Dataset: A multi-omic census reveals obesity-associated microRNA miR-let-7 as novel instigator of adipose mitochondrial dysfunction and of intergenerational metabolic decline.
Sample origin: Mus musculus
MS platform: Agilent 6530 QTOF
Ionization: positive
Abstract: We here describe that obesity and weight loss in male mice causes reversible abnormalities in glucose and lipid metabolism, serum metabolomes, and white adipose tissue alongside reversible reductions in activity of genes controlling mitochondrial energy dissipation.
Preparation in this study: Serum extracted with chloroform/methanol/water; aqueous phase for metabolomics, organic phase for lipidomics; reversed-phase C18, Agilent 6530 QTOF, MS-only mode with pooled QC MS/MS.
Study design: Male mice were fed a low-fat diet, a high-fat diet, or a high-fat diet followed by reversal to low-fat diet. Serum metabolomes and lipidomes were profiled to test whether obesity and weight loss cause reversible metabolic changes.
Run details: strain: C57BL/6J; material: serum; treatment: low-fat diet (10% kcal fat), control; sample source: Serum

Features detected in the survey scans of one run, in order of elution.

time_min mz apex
3.98 709.936 2.4e3
3.98 323.104 2.1e3
3.98 89.059 2.0e3
3.98 195.123 1.8e3
3.98 284.207 1.5e3
3.98 827.759 1.1e3
3.98 133.086 4.3e3
3.98 710.075 2.7e3
3.98 177.111 2.1e3
3.98 139.053 2.0e3
3.98 710.221 1.9e3
3.98 264.133 1.2e3
3.98 621.318 9.8e2
3.98 116.071 9.0e2
3.99 206.045 2.9e3
3.99 321.154 2.4e3
3.99 827.924 1.4e3
3.99 710.352 1.3e3
3.99 68.994 1.0e3
3.99 186.073 7.1e2
3.99 111.045 1.7e3
3.99 539.181 1.0e3
3.99 223.992 8.2e2
3.99 348.068 7.5e2
4.00 321.150 3.3e3
4.00 413.141 3.1e3
4.00 129.055 2.7e3
4.00 242.012 2.1e3
4.00 154.968 1.1e3
4.00 235.118 2.1e3
4.00 316.196 1.5e3
4.00 100.182 7.8e2
4.00 298.185 7.4e2
4.00 596.783 7.1e2
4.01 313.068 1.7e3
4.02 790.880 4.2e3
4.02 463.106 3.9e3
4.02 653.634 3.6e3
4.02 841.324 2.6e3
4.02 651.222 2.1e3
4.02 131.070 2.0e3
4.02 655.282 1.4e3
4.02 786.165 1.2e3
4.02 307.131 1.1e3
4.02 150.526 1.1e3
4.02 77.039 1.1e3
4.02 494.238 1.1e3
4.02 666.198 8.4e2
4.02 221.098 7.8e2
4.03 115.056 4.1e3
4.03 541.240 3.0e3
4.03 543.254 2.4e3
4.03 740.359 2.1e3
4.03 505.113 1.3e3
4.03 530.181 1.1e3
4.03 1012.945 1.5e3
4.04 917.892 4.0e3
4.04 449.965 2.1e3
4.04 450.216 2.1e3
4.04 925.379 1.3e3
4.04 612.266 2.5e3
4.04 920.899 1.6e3
4.04 445.254 1.2e3
4.04 661.324 1.1e3
4.04 929.388 9.5e2
4.04 593.614 9.3e2
4.05 606.943 3.2e3
4.05 463.444 2.8e3
4.05 607.938 2.5e3
4.05 844.317 1.4e3
4.05 459.706 1.3e3
4.05 936.866 1.1e3
4.05 937.363 1.1e3
4.05 459.950 1.0e3
4.05 456.451 9.2e2
4.05 463.188 8.9e2
4.05 617.594 3.1e3
4.05 463.693 2.5e3
4.05 455.955 2.1e3
4.05 617.256 9.8e2
4.05 284.138 9.7e2
4.06 914.505 3.9e3
4.06 361.146 2.4e3
4.06 456.207 1.5e3
4.06 195.077 1.1e3
4.06 217.103 1.0e3
4.06 349.145 8.8e2
4.06 561.231 7.2e2
4.07 465.176 4.1e3
4.07 487.156 3.6e3
4.07 202.068 1.5e3
4.07 349.149 1.1e3
4.07 73.066 1.0e3
4.07 113.963 9.4e2
4.07 847.365 8.3e2
4.07 230.060 2.4e3
4.07 202.065 2.0e3
4.07 293.124 9.9e2
4.07 255.042 9.1e2
4.07 127.110 7.6e2
4.08 283.128 2.9e3
4.08 190.107 2.2e3
4.08 360.161 1.5e3
4.08 613.266 1.3e3
4.08 178.122 9.3e2
4.08 276.118 8.7e2
4.08 344.210 3.7e3
4.08 341.043 3.5e3
4.08 687.415 3.0e3
4.08 580.238 1.9e3
4.08 421.171 1.8e3
4.08 212.091 1.1e3
4.08 195.121 9.4e2
4.08 340.195 8.6e2
4.08 377.157 7.1e2
4.09 114.066 3.0e3
4.09 183.098 2.1e3
4.09 106.086 1.8e3
4.09 344.718 1.4e3
4.09 245.099 1.1e3
4.09 927.270 8.2e2
4.09 611.190 2.9e3
4.09 566.907 2.3e3
4.09 908.295 1.6e3
4.09 125.096 1.6e3
4.09 605.870 1.5e3
4.09 601.200 1.4e3
4.09 601.542 1.2e3
4.09 991.368 1.1e3
4.09 416.210 1.0e3
4.10 916.286 2.5e3
4.10 890.816 2.1e3
4.10 167.012 1.0e3
4.10 166.086 8.7e2
4.10 911.300 7.1e2
4.10 533.175 2.9e3
4.10 853.800 1.1e3
4.11 512.247 4.4e3
4.11 359.133 3.7e3
4.11 111.044 1.2e3
4.12 952.488 1.9e3
4.12 177.111 1.6e3
4.12 116.976 1.4e3
4.12 145.044 1.0e3
4.12 540.183 8.9e2
4.12 133.087 2.7e3
4.12 318.842 1.6e3
4.12 161.065 1.6e3
4.12 89.061 1.1e3
4.12 678.794 8.9e2
4.13 222.099 2.8e3
4.13 244.082 2.2e3
4.13 365.176 9.1e2
4.13 195.124 8.4e2
4.13 360.220 7.5e2
4.13 129.058 7.5e2
4.13 218.079 4.2e3
4.13 273.093 2.7e3
4.13 129.055 9.7e2
4.14 196.097 4.1e3
4.14 98.984 1.0e3
4.14 115.078 7.6e2
4.14 419.311 7.2e2
4.14 190.050 3.5e3
4.14 172.097 2.8e3
4.14 514.287 2.2e3
4.14 361.148 2.1e3
4.14 189.073 1.2e3
4.14 145.122 1.1e3
4.14 226.105 1.1e3
4.14 457.777 7.8e2
4.15 509.200 2.3e3
4.15 186.113 2.0e3
4.15 127.112 1.6e3
4.15 531.185 8.6e2
4.15 659.246 2.0e3
4.15 103.040 1.9e3
4.15 357.093 1.7e3
4.15 362.217 1.7e3
4.15 179.990 1.5e3
4.15 102.127 1.4e3
4.15 531.178 9.7e2
4.15 145.049 9.2e2
4.15 285.164 8.5e2
4.15 342.210 7.3e2
4.15 109.075 7.3e2
4.16 267.143 3.0e3
4.16 466.410 2.7e3
4.16 168.056 9.5e2
4.16 559.693 3.3e3
4.16 698.614 2.5e3
4.16 390.186 1.7e3
4.16 110.014 1.3e3
4.16 172.957 8.2e2
4.17 245.101 3.8e3
4.17 559.093 3.8e3
4.17 698.864 3.6e3
4.17 466.579 2.2e3
4.17 466.082 2.1e3
4.17 465.194 1.2e3
